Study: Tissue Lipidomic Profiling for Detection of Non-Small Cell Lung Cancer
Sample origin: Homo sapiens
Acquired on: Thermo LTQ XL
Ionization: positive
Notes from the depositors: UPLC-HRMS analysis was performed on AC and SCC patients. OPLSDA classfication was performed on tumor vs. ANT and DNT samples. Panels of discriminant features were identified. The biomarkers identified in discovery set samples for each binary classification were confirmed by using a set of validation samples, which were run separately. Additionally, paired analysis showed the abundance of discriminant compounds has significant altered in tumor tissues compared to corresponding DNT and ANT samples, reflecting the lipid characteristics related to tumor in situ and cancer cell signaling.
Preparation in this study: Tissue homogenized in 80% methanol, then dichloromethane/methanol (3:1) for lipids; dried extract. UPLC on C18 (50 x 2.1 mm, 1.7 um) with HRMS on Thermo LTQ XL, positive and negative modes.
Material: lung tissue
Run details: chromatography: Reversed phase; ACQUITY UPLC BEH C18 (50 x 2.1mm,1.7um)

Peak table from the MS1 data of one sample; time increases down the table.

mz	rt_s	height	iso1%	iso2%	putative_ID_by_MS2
586.4655	180	5.7e6	-	-
312.3242	183	1.2e7	-	-
338.3397	185	1.9e8	24	3
675.6718	186	2.8e7	64	-
790.5544	187	1.9e7	43	-
796.5424	192	5.5e6	-	-
774.5591	196	1.3e7	55	-
818.5839	196	9.1e6	-	-
800.5746	201	1.1e7	56	-
772.5445	204	2.1e7	41	-
816.5701	204	1.4e7	47	-
484.4699	204	1.3e7	44	-
642.4336	204	8.2e6	-	-
647.5088	206	7.2e6	39	-
488.3922	207	5.5e7	29	-
327.2514	207	9.0e6	-	-
798.5594	209	1.7e7	45	-
493.3474	209	7.9e6	-	-
842.5839	210	5.2e6	-	-
673.5243	213	1.2e7	39	-
612.1603	214	5.3e7	52	43
592.4670	214	5.6e6	-	-
552.1941	218	1.3e7	49	-
836.5386	218	6.7e6	62	-
512.4652	225	1.3e7	-	-
670.4643	226	2.5e7	41	-
121.1215	226	1.6e7	-	-
653.4377	227	6.7e6	-	-
774.5594	228	1.0e7	40	-
776.5733	228	6.2e6	-	-
776.2280	230	3.9e7	71	61
812.5387	230	6.8e6	-	-
429.3706	231	3.4e7	30	-
384.3451	231	1.5e7	-	-
102.0913	233	6.0e6	-	-
661.5238	234	7.4e6	-	-
431.3497	235	5.7e7	28	-
337.2718	235	3.7e7	25	-
752.5176	237	7.4e6	33	-
814.5528	237	5.2e6	-	-
828.5484	238	5.5e6	-	-
800.5747	239	1.8e7	44	-
788.5389	240	1.8e7	37	-
818.5855	240	1.3e7	51	-
771.5119	240	1.0e7	45	-
608.4614	241	9.3e6	39	-
719.5650	241	8.0e6	44	-
556.5273	242	7.8e6	-	-
842.5844	244	5.8e6	-	-
826.5889	245	6.0e6	-	-
335.2565	246	6.7e6	-	-
824.5739	246	6.4e6	-	-
802.5896	247	1.1e7	40	-
804.5481	249	3.5e7	50	-
387.2871	251	5.2e6	-	-
702.5020	252	6.1e6	51	-
838.5527	254	1.2e7	62	-
717.5487	254	6.5e6	55	-
670.4629	254	5.8e6	-	-
671.4673	255	5.5e6	-	-
650.5310	255	5.4e6	-	-
778.5320	258	1.3e7	60	-
385.2706	258	6.5e6	-	-
812.5369	258	6.3e6	-	-
854.5618	259	1.9e7	47	-
521.3771	259	6.0e6	-	-
516.4216	260	1.0e8	34	6
327.2498	260	5.2e6	-	-
355.2807	261	1.1e7	-	-
675.5368	264	2.8e8	40	10
512.4988	265	5.4e7	37	11
678.4996	267	1.4e8	41	10
311.2543	267	6.5e6	-	-
814.5492	271	6.3e6	-	-
701.5508	272	3.8e8	45	11
686.1742	272	3.6e7	58	49
728.5136	273	3.0e7	45	-
313.2699	273	1.4e7	20	-
574.4845	273	5.2e6	-	-
762.5200	274	8.7e6	44	-
754.5291	275	1.1e8	45	13
599.4962	275	1.7e7	44	-
883.5224	275	6.0e6	53	-
745.4923	275	5.3e6	-	-
830.5595	277	6.1e7	55	18
900.5483	277	1.7e7	51	-
788.5334	277	1.4e7	66	-
573.4810	277	1.3e7	-	-
594.4787	277	1.3e7	-	-
626.2081	277	1.0e7	-	-
361.2694	277	8.9e6	-	-
704.5139	278	1.6e8	40	11
623.4949	278	2.1e7	-	-
771.5074	278	7.2e6	-	-
337.2696	280	6.5e7	-	-
339.2854	280	5.8e7	23	-
790.5488	280	3.4e7	44	-
840.5797	280	8.6e6	53	-
538.5134	280	8.5e6	-	-
764.5345	281	1.1e7	60	-
1153.7066	282	7.0e6	-	-
808.5019	284	1.1e7	40	-
774.5559	284	8.8e6	-	-
773.5226	286	2.2e7	-	-
338.2730	286	1.5e7	-	-
747.5076	286	1.2e7	47	-
698.4906	287	6.2e6	-	-
850.2399	288	1.2e7	85	79
742.5278	292	6.9e6	-	-
540.4902	293	1.1e7	40	-
806.5555	294	7.5e8	49	15
795.5021	294	2.0e7	53	-
677.5478	294	1.9e7	53	-
727.5619	294	9.9e6	63	-
624.4982	294	8.7e6	-	-
789.5112	294	7.5e6	-	-
387.2818	294	6.2e6	-	-
716.5093	294	6.0e6	-	-
756.5409	295	6.8e8	47	14
730.5266	295	4.8e8	47	11
339.2835	295	4.3e7	-	-
812.5291	295	2.2e7	53	-
833.5733	295	1.1e7	50	-
792.5411	295	8.9e6	67	-
788.5085	295	7.6e6	-	-
774.5216	295	7.2e6	-	-
746.4975	295	5.4e6	-	-
369.3453	296	9.2e6	-	-
838.5436	296	8.4e6	-	-
840.5605	296	7.3e6	-	-
780.5399	298	5.6e8	48	-
599.4929	298	2.8e7	-	-
738.4938	298	7.2e6	-	-
184.0699	299	4.4e7	8	-
876.5443	299	1.0e7	53	-
689.5473	300	3.7e8	46	11
903.5645	300	5.6e6	-	-
523.4631	301	9.3e6	-	-
692.5109	302	7.7e7	39	10
784.5014	302	9.2e6	41	-
721.5736	302	6.4e6	56	-
902.5616	303	1.1e7	-	-
124.9976	303	5.1e6	-	-
782.5587	307	7.6e8	51	14
788.5332	310	1.1e7	-	-
600.4990	311	9.0e6	-	-
768.5436	313	2.9e7	49	-
715.5654	314	7.7e6	-	-
789.5366	314	6.8e6	-	-
852.5477	316	6.7e6	-	-
718.5283	317	3.5e7	38	13
764.5120	317	1.3e7	36	-
794.5580	317	1.0e7	34	-
625.5107	318	1.6e7	46	-
814.5487	318	8.2e6	61	-
766.5650	318	7.8e6	50	-
760.5021	320	2.1e7	-	-
607.3833	320	5.3e6	-	-
738.4943	322	7.6e6	-	-
719.5603	323	1.8e7	53	-
549.4805	323	1.0e7	-	-
787.5201	323	5.9e6	-	-
764.5341	325	4.1e7	51	13
761.5047	325	6.8e6	-	-
575.4955	326	9.5e7	39	8
744.5432	326	8.8e7	50	13
536.1580	326	2.8e7	47	34
747.5064	326	2.0e7	61	-
772.5152	326	8.7e6	-	-
810.5167	329	6.7e6	-	-
806.5579	331	5.4e8	53	23
740.5116	331	2.8e7	51	17
313.2691	331	1.8e7	24	-
601.5105	332	4.7e7	44	10
544.4497	332	4.0e7	39	10
790.5486	332	2.8e7	48	-
714.4969	332	7.2e6	41	-
858.5881	334	1.1e7	49	-
766.5478	334	9.2e6	-	-
832.5729	335	7.0e7	52	17
792.5794	335	3.5e7	44	-	PC O-38:6, C46H82NO7P [M+H]+
770.5580	335	2.7e7	46	17
786.5166	335	1.4e7	-	-
773.5210	335	1.2e7	52	-
878.5627	336	9.1e6	48	-
339.2845	339	5.9e7	21	-
775.5364	339	1.0e7	39	-
766.5620	340	1.0e7	-	-
124.9978	340	6.4e6	-	-
184.0704	342	4.0e7	8	-
703.5643	343	1.2e9	42	11
706.5273	344	6.6e8	42	11
760.1895	348	5.7e6	-	-
536.4954	351	7.5e6	31	-
749.5189	353	1.3e7	-	-
782.5569	356	8.9e8	47	-
764.5091	356	1.9e7	49	20
729.5788	357	2.7e7	54	15
808.5717	361	2.1e8	52	14
732.5420	362	7.0e8	45	12
722.4998	362	1.6e7	42	-
337.2682	362	9.1e6	-	-
748.5152	364	1.9e7	-	-
790.5610	364	1.7e7	45	51
790.5253	364	1.1e7	49	-
836.5297	365	3.0e7	55	-
834.5869	369	1.2e7	66	-
758.6293	370	1.1e7	-	-
758.6157	370	7.8e6	-	-
758.5578	373	1.7e9	47	13
784.5732	379	4.1e8	48	-
887.5504	383	1.3e7	-	-
724.5137	383	5.4e6	-	-
551.4952	384	2.1e7	37	-
705.5795	386	6.1e7	46	10
627.5252	386	4.6e7	44	12
904.5771	386	3.1e7	57	19
818.5939	386	7.8e6	66	-
740.5098	387	5.0e7	50	-
888.5541	387	9.7e6	-	-
577.5106	391	6.6e7	37	-
763.5194	391	7.6e6	-	-
766.5267	393	2.4e7	-	-
762.5166	396	1.5e7	-	-
579.5176	396	6.1e6	-	-
766.5635	397	2.5e8	45	-
813.5350	397	2.1e7	-	-
720.5431	399	1.1e8	48	11
717.5795	399	2.5e7	49	-
767.5298	399	1.1e7	-	-
838.5457	399	8.8e6	-	-
748.5166	401	8.8e7	58	-
792.5795	404	6.9e7	51	-	PC O-38:6, C46H82NO7P [M+H]+
812.5315	404	4.1e7	-	-
747.5616	404	3.6e7	-	-
692.5487	404	8.3e6	-	-
796.5716	407	3.0e7	48	14
716.5479	407	1.8e7	35	-
880.5779	407	9.6e6	53	-
746.5583	408	6.3e7	-	-
748.5654	409	9.0e6	-	-
822.5885	409	5.7e6	-	-
716.5119	413	6.2e7	45	12
774.5315	413	2.0e7	-	-
768.5786	416	2.4e8	51	-
742.5268	416	9.3e7	40	10
775.5358	416	1.7e7	-	-
610.1752	417	2.3e7	55	35
603.5259	418	3.9e7	38	13
794.5939	420	2.3e8	50	12
742.5633	420	9.6e7	57	-
821.6117	420	7.5e6	-	-
788.5315	425	8.6e7	49	14
572.4801	425	6.4e6	-	-
834.5877	426	8.9e7	55	-
718.5619	426	2.1e7	47	-
820.6082	426	1.1e7	-	-
810.5879	428	1.5e8	52	12
772.5728	428	1.1e8	54	13
766.5260	428	1.7e7	-	-
798.5867	428	6.3e6	-	-
836.5993	433	2.5e7	-	-
776.5432	433	7.6e6	-	-
780.5779	435	1.2e7	65	-
837.6052	436	1.1e7	31	-
744.5782	437	1.2e8	50	13
502.2850	438	5.2e6	-	-
663.4431	439	3.4e8	48	12
770.5931	439	8.4e7	44	9
327.0728	439	1.2e7	-	-
724.5162	441	4.5e8	44	11
680.4693	441	1.2e8	48	11
723.4988	441	9.3e6	-	-
339.2837	441	9.1e6	-	-
750.5314	444	1.3e8	56	13
520.5011	445	3.1e7	33	-
538.5113	446	2.8e7	46	-
734.5582	454	1.5e9	44	11
838.5453	456	6.6e6	-	-
814.5462	460	2.5e7	45	15
731.5947	461	4.5e7	41	12
760.5733	464	9.7e8	49	13
700.5163	466	2.5e7	44	-
793.5441	469	6.0e6	-	-
837.6058	469	5.4e6	-	-
810.5878	470	2.1e8	52	-
783.6255	470	1.0e7	-	-
757.6101	472	2.2e7	-	-
836.6029	473	1.2e7	-	-
760.6452	473	5.2e6	-	-
758.6126	476	1.2e7	-	-
124.9979	476	6.3e6	-	-
792.5414	479	1.3e7	-	-
840.5617	481	2.1e7	-	-
841.5649	487	1.2e7	-	-
727.5346	491	1.0e7	-	-
786.5885	492	1.0e9	50	14
809.6404	494	1.8e7	-	-
726.5312	496	2.3e7	-	-
785.5767	497	5.3e6	-	-
882.5933	498	9.2e6	61	-
820.6094	498	7.8e6	-	-
865.5666	498	5.6e6	73	-
738.5318	499	3.2e7	-	-
810.6446	503	9.8e6	-	-
739.5347	504	1.6e7	31	-
782.5571	504	8.8e6	-	-
794.5561	504	6.8e6	-	-
796.6090	505	2.4e7	51	16
627.5257	505	6.7e6	48	-
579.5257	505	6.2e6	51	-
718.5277	509	6.7e7	45	-
605.5417	509	3.6e7	45	12
577.5106	510	5.8e6	-	-
768.5426	511	1.9e8	44	12
823.6284	511	5.6e6	-	-
733.6102	512	1.0e7	-	-
718.5642	514	1.3e8	45	-
837.6074	515	6.2e6	-	-
793.5568	518	6.4e6	-	-
745.5827	520	5.3e7	-	-
748.5743	521	6.4e7	45	13
794.5957	521	3.7e7	53	-
812.6045	522	1.3e8	54	16
790.5479	524	1.9e8	49	14
744.5796	524	1.1e8	-	-
685.1939	525	1.0e7	-	-
745.6122	525	9.2e6	36	-
684.1932	528	1.4e7	-	-
686.1915	528	6.0e6	-	-
776.5477	529	3.4e7	55	-
774.5892	532	5.8e7	51	16
797.6432	535	1.0e7	43	-
720.5796	536	1.4e8	44	12
744.5427	536	1.2e8	47	13
603.5264	537	5.5e6	61	-
634.5312	540	9.6e6	-	-
746.5947	541	2.7e8	48	11
829.6669	541	1.4e7	41	-
770.5942	545	2.5e7	-	-
746.5507	545	1.2e7	-	-
822.6249	545	1.1e7	-	-
816.5625	545	1.0e7	-	-
796.6097	547	7.5e7	55	-
771.5971	549	1.2e7	-	-
661.5497	549	5.8e6	-	-
817.5663	550	6.0e6	-	-
773.6139	551	2.7e7	-	-
703.5648	551	9.4e6	45	-
823.6283	551	5.2e6	-	-
849.6432	552	5.5e6	-	-
759.5624	556	1.3e7	-	-
798.6169	556	1.3e7	-	-
848.6402	556	6.2e6	-	-
800.6040	557	1.4e7	45	-
660.5466	557	1.1e7	-	-
784.5736	557	8.9e6	-	-
746.5519	557	7.4e6	-	-
838.6201	558	5.2e7	53	18
794.5563	558	1.1e7	-	-
795.5609	562	5.8e6	-	-
676.5183	565	7.6e6	51	-
770.5582	566	2.7e7	57	16
754.5571	568	4.4e7	-	-
799.6260	568	5.1e6	-	-
772.6102	569	5.1e7	-	-
778.5635	569	3.1e7	53	-
732.5785	569	7.0e6	-	-
752.5490	571	3.3e8	-	-
610.5325	571	9.5e6	-	-
774.6188	571	5.3e6	-	-
753.5523	575	1.7e8	-	-
611.5339	575	6.9e6	-	-
702.5340	577	2.4e8	45	-
705.5457	577	5.4e6	-	-
561.5172	579	5.2e6	48	-
732.5445	580	1.1e7	47	-
480.3023	580	5.3e6	-	-
728.5486	583	7.2e7	-	-
704.5408	583	2.3e7	-	-
636.5482	583	8.8e6	44	-
566.5430	588	5.4e6	-	-
762.5899	592	3.8e8	47	13
755.5659	592	1.5e7	-	-
759.6263	595	1.4e8	47	14
729.5519	595	3.3e7	32	8
767.5671	597	5.4e6	-	-
766.5636	602	8.5e6	-	-
788.6052	606	7.2e8	50	14
184.0708	606	2.4e7	-	-
811.6573	608	3.5e8	53	16
796.5738	608	2.9e7	49	-
785.6422	613	1.2e8	51	-
778.5637	626	1.5e7	68	-
822.6262	627	7.1e6	61	-
814.6211	629	4.1e7	56	16
720.5803	633	9.8e6	-	-
724.5185	636	6.5e6	-	-
838.6762	637	6.0e6	-	-
716.5499	642	1.6e7	-	-
